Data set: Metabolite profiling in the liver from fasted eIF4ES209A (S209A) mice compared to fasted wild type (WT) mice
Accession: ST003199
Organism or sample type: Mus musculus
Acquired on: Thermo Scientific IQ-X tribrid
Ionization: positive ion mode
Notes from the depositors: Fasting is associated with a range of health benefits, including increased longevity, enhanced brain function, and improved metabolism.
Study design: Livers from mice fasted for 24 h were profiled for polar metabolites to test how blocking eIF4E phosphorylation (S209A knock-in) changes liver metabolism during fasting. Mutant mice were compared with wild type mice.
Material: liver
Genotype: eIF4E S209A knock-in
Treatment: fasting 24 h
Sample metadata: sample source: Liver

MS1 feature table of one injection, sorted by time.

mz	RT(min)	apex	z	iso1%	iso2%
276.108	9.66	3.8e4	-	-	-
189.135	9.66	3.6e4	-	-	-
161.129	9.66	2.9e4	-	-	-
192.051	9.68	3.2e5	-	-	-
484.277	9.68	2.5e5	1	24	-
292.115	9.73	1.8e5	-	-	-
262.140	9.73	1.0e5	-	-	-
273.148	9.73	7.5e4	-	-	-
766.065	9.73	6.8e4	-	-	-
870.531	9.73	6.1e4	-	-	-
372.546	9.73	5.0e4	-	-	-
249.072	9.73	4.9e4	-	-	-
82.675	9.73	4.8e4	-	-	-
622.036	9.73	4.1e4	-	-	-
870.456	9.73	3.7e4	-	-	-
258.663	9.73	3.7e4	-	-	-
82.677	9.73	3.6e4	-	-	-
205.155	9.76	1.9e5	-	-	-
340.082	9.76	1.2e5	-	-	-
234.088	9.76	8.5e4	-	-	-
290.146	9.76	7.6e4	-	-	-
444.271	9.76	6.0e4	1	29	-
238.038	9.76	4.4e4	-	-	-
261.037	9.76	3.8e4	-	-	-
323.146	9.76	3.5e4	-	-	-
307.125	9.76	3.4e4	-	-	-
134.118	9.79	5.8e4	-	-	-
123.057	9.79	5.0e4	-	-	-
681.071	9.79	3.1e4	-	-	-
655.171	9.81	2.3e5	1	25	-
76.076	9.81	1.3e5	-	-	-
86.096	9.81	9.7e4	-	-	-
839.550	9.81	8.7e4	-	-	-
676.043	9.81	7.6e4	-	-	-
903.937	9.81	6.9e4	-	-	-
396.141	9.81	4.3e4	-	-	-
141.018	9.81	4.1e4	-	-	-
300.192	9.81	3.2e4	-	-	-
370.099	9.84	1.8e5	-	-	-
177.040	9.84	1.6e5	-	-	-
